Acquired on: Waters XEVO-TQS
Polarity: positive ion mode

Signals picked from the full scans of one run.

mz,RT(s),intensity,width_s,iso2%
796.463,615,2.1e7,19,-
796.527,615,2.0e7,20,-
796.271,615,1.9e7,22,-
796.591,615,1.8e7,15,-
796.719,615,1.8e7,11,-
835.954,615,1.6e7,15,-
537.037,617,2.7e7,166,-
810.416,619,1.8e7,17,-
612.505,620,2.6e7,196,-
810.224,621,1.9e7,12,-
537.869,621,1.8e7,17,-
810.544,623,1.9e7,9,-
611.609,624,4.3e7,187,-
537.677,624,2.1e7,109,-
824.369,624,1.6e7,8,-
810.480,625,1.9e7,19,-
810.352,625,1.9e7,12,-
810.288,625,1.9e7,16,-
359.594,625,1.8e7,7,-
687.331,628,1.9e7,85,-
538.190,629,1.7e7,9,-
612.953,630,2.4e7,165,-
612.761,630,2.2e7,169,-
824.305,630,1.6e7,13,-
402.099,631,1.8e7,22,-
610.649,633,5.8e7,190,-
609.433,635,5.2e7,173,-
570.003,635,1.9e7,33,-
610.009,636,9.7e7,175,-
609.945,636,9.5e7,176,-
610.457,636,6.2e7,176,-
610.841,636,6.0e7,169,-
610.969,636,5.8e7,176,-
610.777,636,5.8e7,180,-
611.289,636,5.0e7,178,-
537.229,636,2.5e7,161,-
537.998,636,2.1e7,104,-
387.760,636,1.8e7,87,-
612.825,637,2.3e7,161,-
612.569,637,2.3e7,176,-
